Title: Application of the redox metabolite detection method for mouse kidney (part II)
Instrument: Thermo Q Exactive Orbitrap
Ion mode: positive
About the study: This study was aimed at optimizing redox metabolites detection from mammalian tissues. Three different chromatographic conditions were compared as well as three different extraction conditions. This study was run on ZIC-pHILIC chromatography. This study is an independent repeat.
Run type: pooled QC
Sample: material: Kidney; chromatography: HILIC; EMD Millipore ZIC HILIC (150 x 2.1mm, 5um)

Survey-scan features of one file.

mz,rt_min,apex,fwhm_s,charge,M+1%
128.071,3.88,1.2e5,41,-,-
492.986,3.88,1.2e5,35,-,-
162.022,3.88,7.1e4,28,-,-
146.081,3.88,6.6e4,16,-,-
157.086,3.88,6.4e4,16,-,-
118.123,3.91,2.7e5,19,-,-
204.087,3.91,1.7e5,79,-,-
489.398,3.91,1.5e5,138,-,-
134.060,3.91,1.4e5,22,-,-
310.164,3.91,1.3e5,20,-,-
283.103,3.91,1.0e5,16,-,-
215.066,3.91,1.0e5,22,-,-
160.120,3.91,8.3e4,16,-,-
213.106,3.91,8.2e4,19,-,-
378.968,3.93,8.9e5,26,1,17
417.997,3.93,2.8e5,25,-,-
232.142,3.93,2.2e5,20,-,-
103.500,3.93,2.1e5,30,-,-
830.907,3.93,1.9e5,46,-,-
89.997,3.93,1.6e5,22,-,-
415.972,3.93,1.3e5,14,-,-
350.986,3.93,1.2e5,22,-,-
89.995,3.93,1.1e5,22,-,-
869.944,3.93,8.2e4,26,-,-
115.075,3.93,7.9e4,38,-,-
192.167,3.93,7.1e4,23,-,-
226.097,3.93,6.8e4,30,-,-
396.980,3.96,1.4e5,23,-,-
150.076,3.96,9.1e4,28,-,-
414.051,3.98,2.5e5,12,-,-
414.229,3.98,2.1e5,28,-,-
413.775,3.98,1.4e5,28,-,-
304.175,3.98,1.3e5,60,-,-
158.118,3.98,9.6e4,22,-,-
183.078,3.98,7.7e4,14,-,-
90.659,3.98,6.8e4,26,-,-
413.787,4.00,1.5e5,13,-,-
332.206,4.00,1.1e5,35,-,-
272.069,4.00,9.9e4,22,-,-
255.133,4.00,8.9e4,26,-,-
269.160,4.00,8.8e4,39,-,-
170.081,4.00,8.3e4,25,-,-
250.086,4.00,6.6e4,22,-,-
336.023,4.00,6.2e4,16,-,-
491.983,4.03,5.5e5,38,-,-
409.183,4.03,1.3e5,157,-,-
139.112,4.03,1.2e5,152,-,-
812.672,4.03,1.0e5,32,-,-
188.092,4.03,8.2e4,12,-,-
438.378,4.03,7.9e4,13,-,-
162.076,4.03,7.8e4,25,-,-
212.102,4.05,6.5e5,25,-,-
354.285,4.05,7.5e4,13,-,-
102.091,4.05,6.2e4,10,-,-
197.128,4.08,1.4e5,20,-,-
192.138,4.08,9.3e4,12,-,-
576.410,4.08,8.4e4,9,-,-
158.081,4.10,1.5e5,28,-,-
253.093,4.10,1.3e5,25,-,-
120.089,4.10,1.0e5,41,-,-
538.163,4.10,9.6e4,130,-,-
371.315,4.10,9.3e4,90,-,-
526.250,4.10,8.4e4,19,-,-
155.045,4.10,7.2e4,10,-,-
220.137,4.10,6.4e4,19,-,-
124.087,4.12,7.7e5,6,-,-
343.113,4.12,4.1e5,20,1,16
587.021,4.12,3.8e5,15,1,30
488.395,4.12,3.8e5,126,-,-
391.284,4.12,3.7e5,197,1,31
379.238,4.12,2.9e5,148,-,-
264.107,4.12,2.4e5,23,-,-
294.100,4.12,2.0e5,19,-,-
90.548,4.12,2.0e5,41,-,-
113.034,4.12,1.9e5,19,-,-
447.347,4.12,1.6e5,154,-,-
90.546,4.12,1.5e5,44,-,-
851.788,4.12,1.1e5,101,-,-
231.097,4.12,9.4e4,23,-,-
532.385,4.12,8.1e4,10,-,-
791.577,4.12,7.5e4,12,-,-
706.537,4.12,7.0e4,13,-,-
276.180,4.15,7.1e5,19,1,14
475.953,4.15,1.9e5,60,-,-
174.022,4.15,1.8e5,20,-,-
347.102,4.15,1.5e5,28,-,-
194.052,4.15,1.2e5,19,-,-
192.048,4.15,1.1e5,7,-,-
432.106,4.15,1.0e5,10,-,-
831.908,4.15,8.7e4,32,-,-
118.086,4.15,6.6e4,42,-,-
482.361,4.15,6.2e4,6,-,-
269.101,4.17,8.7e5,17,-,-
239.139,4.17,7.7e5,136,1,17
219.134,4.17,6.9e5,39,-,-
273.144,4.17,2.7e5,25,-,-
730.166,4.17,1.9e5,26,-,-
372.077,4.17,1.7e5,17,-,-
459.975,4.17,1.4e5,45,-,-
780.268,4.17,1.2e5,16,2,85
496.939,4.17,1.1e5,31,-,-
192.046,4.17,8.7e4,13,-,-
406.207,4.17,8.2e4,16,-,-
215.158,4.17,8.1e4,14,-,-
192.032,4.17,7.2e4,35,-,-
230.066,4.17,6.7e4,10,-,-
260.160,4.20,8.0e5,32,1,13
88.022,4.20,7.5e5,17,-,-
670.988,4.20,4.2e5,16,1,33
186.076,4.20,2.8e5,41,-,-
398.977,4.20,2.0e5,23,-,-
238.038,4.20,1.3e5,50,-,-
257.989,4.20,1.0e5,19,-,-
309.075,4.20,7.5e4,50,-,-
308.097,4.20,7.2e4,13,-,-
767.541,4.20,6.6e4,15,-,-
220.114,4.22,3.4e5,9,-,-
234.133,4.22,2.8e5,32,-,-
160.133,4.22,2.5e5,22,-,-
240.071,4.22,2.5e5,22,-,-
172.060,4.22,1.8e5,25,-,-
340.102,4.22,1.6e5,25,-,-
199.108,4.22,1.2e5,23,-,-
132.065,4.22,1.1e5,41,-,-
229.957,4.22,1.1e5,16,-,-
169.122,4.22,8.1e4,36,-,-
256.118,4.22,8.0e4,22,-,-
627.997,4.22,7.4e4,10,-,-
251.077,4.25,2.0e5,17,-,-
252.107,4.25,1.7e5,23,-,-
245.113,4.25,1.6e5,19,-,-
246.114,4.25,1.3e5,22,-,-
160.097,4.25,1.3e5,25,-,-
276.126,4.25,1.1e5,31,-,-
665.289,4.25,9.9e4,41,-,-
294.136,4.25,7.0e4,17,-,-
262.176,4.27,4.0e5,22,-,-
316.150,4.27,1.3e5,26,-,-
849.773,4.27,7.9e4,54,-,-
220.107,4.29,2.1e5,23,-,-
383.048,4.29,1.2e5,25,-,-
177.148,4.29,1.2e5,79,-,-
160.079,4.29,9.9e4,34,-,-
112.051,4.29,9.2e4,20,-,-
226.097,4.29,7.6e4,16,-,-
836.916,4.32,4.6e5,32,1,35
220.109,4.32,2.0e5,20,-,-
184.097,4.32,1.8e5,25,-,-
318.202,4.32,1.3e5,19,-,-
290.207,4.32,1.3e5,20,-,-
293.207,4.32,1.1e5,18,-,-
361.208,4.32,9.9e4,19,-,-
384.223,4.32,9.2e4,9,-,-
152.082,4.32,9.0e4,19,-,-
220.103,4.32,8.0e4,15,-,-
901.804,4.32,7.7e4,48,-,-
202.107,4.34,4.4e5,25,-,-
852.890,4.34,1.9e5,31,1,39
330.102,4.34,1.2e5,15,-,-
100.076,4.34,1.1e5,95,-,-
255.097,4.34,8.0e4,23,-,-
780.770,4.34,6.8e4,10,-,-
369.149,4.37,2.1e5,19,-,-
176.038,4.37,1.3e5,38,-,-
157.097,4.37,1.3e5,20,-,-
474.010,4.37,1.2e5,32,-,-
291.172,4.37,1.1e5,22,-,-
203.053,4.37,9.4e4,13,-,-
240.170,4.37,9.3e4,29,-,-
144.138,4.37,8.6e4,62,-,-
242.100,4.39,4.9e5,20,-,-
265.175,4.39,2.9e5,19,-,-
240.036,4.39,1.5e5,19,-,-
258.109,4.39,1.4e5,19,-,-
366.141,4.39,1.4e5,25,-,-
630.049,4.39,1.2e5,59,-,-
438.060,4.39,1.1e5,29,-,-
905.835,4.39,1.1e5,57,-,-
381.187,4.39,1.1e5,31,-,-
838.914,4.39,1.1e5,38,-,-
161.056,4.39,1.1e5,16,-,-
931.851,4.39,8.0e4,40,1,72
117.102,4.39,7.5e4,31,-,-
74.098,4.39,6.8e4,31,-,-
741.526,4.39,6.7e4,18,-,-
177.106,4.42,3.4e5,34,-,-
440.943,4.42,3.4e5,41,-,-
384.032,4.42,1.6e5,28,-,-
136.056,4.42,1.5e5,7,-,-
324.091,4.42,1.0e5,19,-,-
355.172,4.42,8.4e4,7,-,-
822.754,4.42,8.1e4,54,-,-
213.160,4.42,7.9e4,57,-,-
285.093,4.42,7.4e4,10,-,-
123.040,4.42,6.9e4,28,-,-
90.055,4.42,6.5e4,16,-,-
125.015,4.42,6.5e4,10,-,-
368.153,4.42,6.4e4,10,-,-
220.027,4.44,5.4e5,44,-,-
271.092,4.44,3.5e5,23,-,-
263.069,4.44,2.2e5,45,-,-
215.102,4.44,1.6e5,32,-,-
121.966,4.44,8.3e4,67,-,-
155.045,4.44,6.9e4,29,-,-
180.159,4.44,6.7e4,9,-,-
143.081,4.47,4.7e5,22,-,-
130.050,4.47,3.3e5,25,-,-
360.213,4.47,1.9e5,31,-,-
136.021,4.47,1.4e5,9,-,-
311.037,4.47,1.1e5,19,-,-
235.075,4.47,1.0e5,21,-,-
258.074,4.47,6.8e4,22,-,-
246.145,4.49,1.8e5,96,-,-
178.053,4.49,1.5e5,21,-,-
137.059,4.51,5.5e5,21,-,-
157.170,4.51,2.8e5,48,-,-
297.181,4.51,2.2e5,26,-,-
346.222,4.51,1.6e5,55,-,-
168.011,4.51,9.7e4,57,-,-
879.819,4.51,8.5e4,29,-,-
119.035,4.54,1.8e5,19,-,-
259.201,4.54,1.6e5,31,-,-
215.139,4.54,1.2e5,47,-,-
573.492,4.54,6.2e4,26,-,-
203.103,4.56,4.3e5,26,-,-
199.071,4.56,1.5e5,25,-,-
217.082,4.59,7.9e5,22,1,9
339.264,4.59,3.2e5,65,1,22
136.058,4.59,1.6e5,13,-,-
209.059,4.59,1.5e5,29,-,-
930.847,4.59,1.3e5,53,-,-
456.917,4.59,9.5e4,85,-,-
906.844,4.59,8.0e4,40,-,-
408.273,4.59,7.4e4,50,-,-
191.066,4.59,7.0e4,21,-,-
260.149,4.61,6.5e5,22,1,13
904.831,4.61,1.8e5,62,-,-
136.105,4.61,8.6e4,37,-,-
192.087,4.61,8.6e4,42,-,-
105.954,4.61,6.6e4,32,-,-
245.059,4.64,2.5e5,31,-,-
250.038,4.64,2.4e5,23,-,-
277.049,4.64,1.7e5,35,-,-
173.092,4.64,1.6e5,23,-,-
138.055,4.64,1.5e5,22,-,-
250.111,4.64,1.3e5,29,-,-
285.200,4.64,1.2e5,51,-,-
139.042,4.64,1.2e5,16,-,-
210.134,4.64,9.3e4,18,-,-
364.136,4.64,6.6e4,18,-,-
206.048,4.66,4.5e5,28,-,-
457.222,4.66,4.0e5,25,1,27
446.121,4.66,1.4e5,26,-,-
86.060,4.66,1.2e5,46,-,-
240.134,4.66,1.0e5,34,-,-
414.198,4.66,8.0e4,23,-,-
804.944,4.66,7.7e4,19,-,-
253.093,4.66,7.4e4,16,-,-
348.213,4.66,7.4e4,23,-,-
115.086,4.66,6.5e4,13,-,-
146.081,4.69,1.8e5,28,-,-
175.107,4.69,1.1e5,41,-,-
192.102,4.69,7.1e4,22,-,-
182.030,4.71,3.7e5,23,-,-
242.222,4.71,1.6e5,63,-,-
412.164,4.71,1.4e5,26,-,-
408.971,4.71,1.0e5,25,-,-
136.048,4.71,9.0e4,13,-,-
145.985,4.71,7.9e4,38,-,-
439.096,4.71,7.6e4,19,-,-
284.196,4.73,7.0e5,60,-,-
115.063,4.73,2.5e5,18,-,-
382.034,4.73,2.2e5,25,-,-
112.050,4.73,1.1e5,22,-,-
85.028,4.73,6.9e4,16,-,-
227.125,4.76,4.4e5,12,-,-
285.155,4.76,2.7e5,32,-,-
572.489,4.76,1.6e5,82,-,-
180.032,4.76,1.4e5,22,-,-
156.065,4.76,1.3e5,31,-,-
380.241,4.76,1.0e5,91,-,-
74.097,4.76,1.0e5,64,-,-
302.052,4.76,9.0e4,32,-,-
354.285,4.76,8.1e4,34,-,-
117.091,4.76,8.0e4,53,-,-
928.832,4.76,7.9e4,38,-,-
115.095,4.76,6.4e4,15,-,-
196.133,4.76,6.2e4,19,-,-
146.117,4.78,4.9e5,22,-,-
434.145,4.78,1.9e5,25,-,-
339.141,4.78,1.8e5,9,-,-
188.055,4.78,1.0e5,44,-,-
193.083,4.78,9.2e4,22,-,-
281.099,4.78,7.0e4,13,-,-
169.133,4.78,6.6e4,22,-,-
438.093,4.81,3.2e5,25,-,-
407.269,4.81,2.5e5,91,-,-
166.078,4.81,1.7e5,21,-,-
236.113,4.81,9.8e4,57,-,-
344.207,4.81,8.8e4,35,-,-
139.123,4.81,6.8e4,25,-,-
415.098,4.86,7.9e5,26,-,-
173.165,4.86,6.9e4,41,-,-
312.167,4.86,6.7e4,16,-,-
437.080,4.88,4.7e5,19,-,-
194.085,4.88,2.6e5,67,-,-
167.083,4.88,1.5e5,21,-,-
255.116,4.88,1.2e5,22,-,-
227.085,4.88,1.2e5,18,-,-
317.207,4.88,1.1e5,25,-,-
302.171,4.88,1.0e5,31,-,-
653.041,4.88,9.2e4,16,-,-
123.040,4.88,8.5e4,35,-,-
454.067,4.88,8.1e4,16,-,-
383.148,4.88,6.7e4,15,-,-
301.049,4.91,7.6e5,38,-,-
241.154,4.91,6.5e5,25,1,12
103.054,4.91,2.4e5,19,-,-
249.101,4.91,1.8e5,40,-,-
272.149,4.91,1.1e5,29,-,-
370.036,4.91,1.1e5,18,-,-
623.088,4.91,1.0e5,15,-,-
663.031,4.91,9.9e4,15,-,-
91.054,4.91,9.6e4,26,-,-
242.066,4.91,9.2e4,22,-,-
357.283,4.91,7.1e4,19,-,-
226.111,4.91,6.8e4,13,-,-
731.606,4.91,6.1e4,21,-,-
175.110,4.93,3.7e5,16,-,-
371.032,4.93,3.1e5,21,-,-
255.145,4.93,3.1e5,29,-,-
181.053,4.93,2.7e5,19,-,-
125.071,4.93,2.7e5,63,-,-
206.066,4.93,2.6e5,34,-,-
267.058,4.93,2.4e5,15,-,-
440.089,4.93,1.1e5,31,-,-
252.159,4.93,8.9e4,93,-,-
335.015,4.93,7.9e4,24,-,-
317.149,4.93,7.7e4,64,-,-
519.114,4.93,7.7e4,10,-,-
107.049,4.93,7.2e4,13,-,-
156.029,4.93,7.2e4,21,-,-
298.114,4.95,5.7e5,22,1,19
308.117,4.95,4.8e5,35,-,-
338.087,4.95,4.8e5,26,1,19
318.191,4.95,4.5e5,23,-,-
149.060,4.95,3.0e5,22,-,-
131.049,4.95,2.2e5,21,-,-
413.124,4.95,2.0e5,21,-,-
264.053,4.95,1.7e5,23,-,-
492.405,4.95,1.0e5,85,-,-
449.010,4.95,9.7e4,23,-,-
128.101,4.95,9.5e4,18,-,-
437.345,4.95,8.5e4,81,-,-
169.122,4.95,7.4e4,53,-,-
700.986,4.95,6.4e4,13,-,-
250.051,4.95,6.4e4,18,-,-
167.107,4.95,6.3e4,34,-,-
208.100,4.98,6.6e5,21,1,10
337.031,4.98,6.3e5,62,1,15
516.426,4.98,5.8e5,198,-,-
201.087,4.98,5.6e5,35,-,-
205.097,4.98,3.5e5,22,-,-
685.013,4.98,3.5e5,19,-,-
166.080,4.98,2.6e5,12,-,-
254.125,4.98,2.5e5,21,-,-
223.034,4.98,2.4e5,18,-,-
213.098,4.98,1.9e5,146,-,-
250.104,4.98,1.7e5,28,-,-
366.131,4.98,1.6e5,12,-,-
150.076,4.98,1.5e5,23,-,-
158.112,4.98,1.4e5,22,-,-
214.091,4.98,1.4e5,31,-,-
283.128,4.98,1.1e5,28,-,-
360.068,4.98,1.1e5,10,-,-
278.116,4.98,1.0e5,28,-,-
322.295,4.98,9.5e4,83,-,-
247.092,4.98,8.6e4,41,-,-
250.086,4.98,7.0e4,28,-,-
788.672,4.98,6.9e4,22,-,-
160.060,5.00,2.8e5,25,-,-
289.040,5.00,2.0e5,22,-,-
330.059,5.00,1.7e5,22,-,-
277.199,5.00,1.7e5,85,-,-
301.139,5.00,1.7e5,18,-,-
237.105,5.00,1.4e5,31,-,-
168.090,5.00,1.3e5,21,-,-
235.913,5.00,1.2e5,66,-,-
209.153,5.00,1.2e5,85,-,-
149.117,5.00,9.2e4,106,-,-
183.078,5.00,8.6e4,96,-,-
105.954,5.00,7.2e4,19,-,-
312.152,5.03,5.0e5,12,-,-
289.175,5.03,3.8e5,22,1,15
246.110,5.03,2.8e5,15,-,-
221.059,5.03,2.8e5,26,-,-
303.191,5.03,1.5e5,40,-,-
308.619,5.03,1.4e5,37,-,-
334.070,5.03,1.2e5,71,-,-
158.124,5.03,1.1e5,13,-,-
